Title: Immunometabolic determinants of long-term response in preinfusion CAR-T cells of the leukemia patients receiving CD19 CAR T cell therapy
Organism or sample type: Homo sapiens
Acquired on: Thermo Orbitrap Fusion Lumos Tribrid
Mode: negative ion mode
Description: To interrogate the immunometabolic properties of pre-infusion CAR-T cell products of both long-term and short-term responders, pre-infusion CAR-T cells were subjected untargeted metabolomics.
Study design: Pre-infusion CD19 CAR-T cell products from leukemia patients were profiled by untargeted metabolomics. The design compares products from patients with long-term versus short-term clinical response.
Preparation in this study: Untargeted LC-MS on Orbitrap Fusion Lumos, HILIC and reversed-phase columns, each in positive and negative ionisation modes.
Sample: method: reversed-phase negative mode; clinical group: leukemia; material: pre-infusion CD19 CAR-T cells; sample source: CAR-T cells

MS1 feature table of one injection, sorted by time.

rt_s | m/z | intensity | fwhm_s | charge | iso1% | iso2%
469 | 202.8097 | 1.9e5 | 7 | - | - | -
470 | 394.8912 | 6.6e4 | 6 | - | - | -
470 | 160.8423 | 5.3e4 | 8 | - | - | -
470 | 385.0113 | 3.1e5 | 48 | - | - | -
470 | 357.0168 | 2.6e5 | 40 | - | - | -
470 | 269.0028 | 2.4e5 | 48 | - | - | -
470 | 327.0078 | 2.2e5 | 51 | - | - | -
470 | 354.9839 | 1.9e5 | 37 | - | - | -
470 | 283.0192 | 9.8e4 | 41 | - | - | -
470 | 395.0518 | 6.3e4 | 14 | - | - | -
471 | 315.2547 | 7.1e4 | 4 | - | - | -
471 | 513.0385 | 5.7e4 | 5 | - | - | -
471 | 211.0190 | 5.5e4 | 3 | - | - | -
472 | 298.9943 | 3.1e5 | 11 | - | - | -
472 | 265.9941 | 6.1e4 | 4 | - | - | -
472 | 351.0087 | 3.1e5 | 86 | - | - | -
472 | 202.0414 | 2.6e5 | 7 | - | - | -
472 | 282.9817 | 2.1e5 | 40 | - | - | -
472 | 301.0107 | 1.8e5 | 94 | - | - | -
472 | 310.9954 | 1.8e5 | 70 | - | - | -
472 | 334.9776 | 1.4e5 | 21 | - | - | -
472 | 808.2864 | 1.3e5 | 13 | - | - | -
472 | 367.0401 | 8.4e4 | 45 | - | - | -
472 | 308.9802 | 7.0e4 | 28 | - | - | -
472 | 742.5417 | 6.3e4 | 11 | - | - | -
473 | 248.9799 | 6.8e4 | 6 | - | - | -
473 | 336.9736 | 5.6e4 | 4 | - | - | -
473 | 202.0551 | 3.1e5 | 4 | - | - | -
473 | 178.2922 | 1.1e5 | 22 | - | - | -
473 | 509.0448 | 1.0e5 | 50 | - | - | -
473 | 431.0528 | 7.5e4 | 17 | - | - | -
473 | 474.2871 | 7.0e4 | 38 | - | - | -
473 | 128.9971 | 6.1e4 | 6 | - | - | -
473 | 531.0478 | 5.2e4 | 4 | - | - | -
474 | 365.0049 | 3.1e5 | 55 | - | - | -
474 | 350.9894 | 3.0e5 | 45 | - | - | -
474 | 415.0216 | 3.0e5 | 64 | - | - | -
474 | 309.1714 | 3.0e5 | 3 | - | - | -
474 | 371.0150 | 2.9e5 | 71 | - | - | -
474 | 307.0014 | 2.7e5 | 91 | - | - | -
474 | 232.9848 | 2.7e5 | 5 | - | - | -
474 | 266.9873 | 1.9e5 | 44 | - | - | -
474 | 270.9818 | 1.4e5 | 34 | - | - | -
474 | 327.0254 | 1.2e5 | 41 | - | - | -
474 | 295.0188 | 1.1e5 | 41 | - | - | -
474 | 344.9802 | 9.9e4 | 12 | - | - | -
474 | 371.0326 | 9.0e4 | 35 | - | - | -
474 | 425.0428 | 8.8e4 | 32 | - | - | -
474 | 173.0037 | 5.5e4 | 3 | - | - | -
476 | 461.0440 | 1.6e5 | 49 | - | - | -
476 | 330.9830 | 1.5e5 | 42 | - | - | -
476 | 393.0362 | 1.1e5 | 40 | - | - | -
476 | 258.0526 | 9.5e4 | 3 | - | - | -
476 | 233.1548 | 7.8e4 | 180 | - | - | -
476 | 477.0558 | 6.7e4 | 6 | - | - | -
477 | 397.0113 | 3.2e5 | 50 | - | - | -
477 | 419.0333 | 3.2e5 | 40 | - | - | -
477 | 421.0120 | 3.2e5 | 75 | - | - | -
477 | 375.0077 | 3.0e5 | 40 | - | - | -
477 | 403.0212 | 2.8e5 | 64 | - | - | -
477 | 427.0212 | 2.7e5 | 54 | - | - | -
477 | 399.0267 | 2.6e5 | 43 | - | - | -
477 | 808.3135 | 2.5e5 | 8 | - | - | -
477 | 379.0206 | 2.4e5 | 47 | - | - | -
477 | 369.0166 | 2.3e5 | 44 | - | - | -
477 | 345.0168 | 2.2e5 | 63 | - | - | -
477 | 457.0308 | 1.9e5 | 55 | - | - | -
477 | 411.0271 | 1.9e5 | 44 | - | - | -
477 | 290.9883 | 1.8e5 | 47 | - | - | -
477 | 445.0315 | 1.8e5 | 92 | - | - | -
477 | 356.9800 | 1.8e5 | 24 | - | - | -
477 | 391.0206 | 1.8e5 | 53 | - | - | -
477 | 331.0200 | 1.6e5 | 45 | - | - | -
477 | 409.0306 | 1.6e5 | 55 | - | - | -
477 | 363.0262 | 1.5e5 | 51 | - | - | -
477 | 366.9839 | 1.5e5 | 42 | - | - | -
477 | 417.0369 | 1.3e5 | 64 | - | - | -
477 | 351.0260 | 1.3e5 | 43 | - | - | -
477 | 201.0731 | 1.3e5 | 8 | - | - | -
477 | 378.9840 | 1.2e5 | 46 | - | - | -
477 | 325.0288 | 1.2e5 | 39 | - | - | -
477 | 415.0584 | 1.1e5 | 28 | - | - | -
477 | 202.1322 | 8.5e4 | 7 | - | - | -
477 | 485.0440 | 7.0e4 | 7 | - | - | -
477 | 248.9606 | 6.6e4 | 15 | - | - | -
477 | 569.0259 | 6.4e4 | 4 | - | - | -
477 | 351.0456 | 6.2e4 | 5 | - | - | -
477 | 433.0488 | 1.9e5 | 35 | - | - | -
477 | 304.9859 | 1.3e5 | 110 | - | - | -
477 | 373.0300 | 1.0e5 | 36 | - | - | -
478 | 389.0057 | 3.1e5 | 72 | - | - | -
478 | 362.9894 | 2.2e5 | 44 | - | - | -
478 | 413.0426 | 1.2e5 | 44 | - | - | -
478 | 471.0468 | 9.7e4 | 55 | - | - | -
478 | 257.0044 | 8.5e4 | 15 | - | - | -
478 | 416.9815 | 6.7e4 | 4 | - | - | -
478 | 537.0397 | 6.7e4 | 33 | - | - | -
478 | 281.0221 | 6.6e4 | 8 | - | - | -
478 | 573.0205 | 6.0e4 | 11 | - | - | -
478 | 368.9993 | 3.2e5 | 75 | - | - | -
478 | 202.0360 | 2.8e5 | 6 | - | - | -
478 | 363.0080 | 2.8e5 | 66 | - | - | -
478 | 202.1182 | 2.2e5 | 7 | - | - | -
478 | 429.0373 | 2.0e5 | 44 | - | - | -
478 | 389.0236 | 1.6e5 | 47 | - | - | -
478 | 885.5524 | 1.1e5 | 39 | - | - | -
478 | 346.9772 | 8.0e4 | 7 | - | - | -
478 | 357.0356 | 8.0e4 | 8 | - | - | -
478 | 399.0458 | 7.7e4 | 4 | - | - | -
478 | 455.0534 | 6.8e4 | 3 | - | - | -
480 | 128.9971 | 5.8e4 | 4 | - | - | -
480 | 431.0331 | 2.3e5 | 48 | - | - | -
480 | 405.0364 | 9.1e4 | 19 | - | - | -
480 | 406.0211 | 8.6e4 | 20 | - | - | -
480 | 541.0521 | 8.2e4 | 29 | - | - | -
480 | 142.9928 | 6.2e4 | 6 | - | - | -
481 | 343.0200 | 2.1e5 | 60 | - | - | -
481 | 410.9900 | 1.6e5 | 46 | - | - | -
481 | 441.0370 | 1.2e5 | 62 | - | - | -
481 | 315.0263 | 7.3e4 | 4 | - | - | -
481 | 205.0090 | 8.5e4 | 9 | - | - | -
482 | 336.9736 | 1.2e5 | 7 | - | - | -
483 | 453.0185 | 3.3e5 | 62 | - | - | -
483 | 329.0042 | 3.2e5 | 64 | - | - | -
483 | 406.9963 | 2.9e5 | 54 | - | - | -
483 | 382.9958 | 2.7e5 | 54 | - | - | -
483 | 443.0149 | 2.6e5 | 64 | - | - | -
483 | 286.9937 | 2.4e5 | 50 | - | - | -
483 | 349.0109 | 2.3e5 | 61 | - | - | -
483 | 178.2923 | 1.7e5 | 11 | - | - | -
483 | 377.0236 | 1.6e5 | 63 | - | - | -
483 | 443.0533 | 1.1e5 | 30 | - | - | -
483 | 199.0225 | 9.5e4 | 5 | - | - | -
483 | 447.0650 | 9.0e4 | 23 | - | - | -
483 | 591.0493 | 8.1e4 | 8 | - | - | -
483 | 463.0599 | 8.0e4 | 5 | - | - | -
483 | 255.0267 | 7.9e4 | 11 | - | - | -
483 | 187.9422 | 7.4e4 | 12 | - | - | -
483 | 587.0158 | 6.9e4 | 4 | - | - | -
483 | 535.0038 | 6.3e4 | 4 | - | - | -
483 | 387.0079 | 2.9e5 | 54 | - | - | -
483 | 359.0330 | 8.5e4 | 53 | - | - | -
484 | 313.2392 | 1.5e5 | 5 | - | - | -
485 | 451.0397 | 3.2e5 | 44 | - | - | -
485 | 403.0018 | 3.1e5 | 51 | - | - | -
485 | 395.0145 | 2.8e5 | 67 | - | - | -
485 | 401.0230 | 2.5e5 | 37 | - | - | -
485 | 271.1919 | 2.4e5 | 3 | - | - | -
485 | 395.0328 | 1.2e5 | 52 | - | - | -
485 | 415.0393 | 1.1e5 | 38 | - | - | -
485 | 459.0475 | 8.7e4 | 73 | - | - | -
485 | 742.5421 | 8.6e4 | 12 | - | - | -
485 | 331.0017 | 2.8e5 | 62 | - | - | -
485 | 359.0143 | 2.2e5 | 49 | - | - | -
485 | 421.0298 | 1.7e5 | 30 | - | - | -
485 | 375.0262 | 1.4e5 | 69 | - | - | -
485 | 202.1263 | 1.2e5 | 3 | - | - | -
486 | 443.0336 | 1.6e5 | 49 | - | - | -
486 | 465.0555 | 1.4e5 | 44 | - | - | -
486 | 383.0324 | 1.3e5 | 36 | - | - | -
486 | 521.0441 | 1.2e5 | 56 | - | - | -
486 | 457.0495 | 7.4e4 | 11 | - | - | -
486 | 285.2077 | 2.6e5 | 4 | - | - | -
486 | 313.0100 | 2.1e5 | 52 | - | - | -
486 | 403.0387 | 9.7e4 | 21 | - | - | -
487 | 447.0279 | 3.0e5 | 54 | - | - | -
487 | 293.1764 | 2.6e5 | 3 | - | - | -
487 | 202.1216 | 1.5e5 | 11 | - | - | -
487 | 202.1353 | 1.2e5 | 13 | - | - | -
487 | 201.9079 | 1.1e5 | 10 | - | - | -
487 | 435.0275 | 2.4e5 | 64 | - | - | -
487 | 473.0244 | 1.9e5 | 47 | - | - | -
487 | 392.9809 | 1.9e5 | 8 | - | - | -
487 | 380.9803 | 9.3e4 | 31 | - | - | -
487 | 416.9811 | 9.3e4 | 15 | - | - | -
487 | 571.0227 | 9.2e4 | 7 | - | - | -
487 | 565.0332 | 7.3e4 | 37 | - | - | -
488 | 381.0171 | 2.7e5 | 53 | - | - | -
488 | 463.0221 | 2.4e5 | 88 | - | - | -
488 | 400.9866 | 1.7e5 | 45 | - | - | -
488 | 563.0547 | 7.0e4 | 5 | - | - | -
488 | 497.0441 | 6.1e4 | 3 | - | - | -
488 | 367.0016 | 2.7e5 | 62 | - | - | -
488 | 448.9871 | 1.4e5 | 43 | - | - | -
489 | 449.0435 | 1.6e5 | 49 | - | - | -
489 | 301.1664 | 1.1e5 | 5 | - | - | -
489 | 424.0117 | 6.7e4 | 5 | - | - | -
490 | 413.0244 | 2.1e5 | 79 | - | - | -
490 | 423.0270 | 1.9e5 | 24 | - | - | -
490 | 206.9872 | 7.6e4 | 7 | - | - | -
490 | 233.0050 | 5.7e4 | 3 | - | - | -
490 | 418.9965 | 2.9e5 | 56 | - | - | -
490 | 439.0204 | 2.5e5 | 43 | - | - | -
490 | 479.0342 | 2.3e5 | 49 | - | - | -
490 | 557.0064 | 1.0e5 | 3 | - | - | -
490 | 516.9942 | 9.0e4 | 11 | - | - | -
490 | 827.5661 | 8.3e4 | 8 | - | - | -
490 | 435.0454 | 7.6e4 | 21 | - | - | -
490 | 372.1435 | 6.4e4 | 6 | - | - | -
491 | 449.0240 | 3.2e5 | 47 | - | - | -
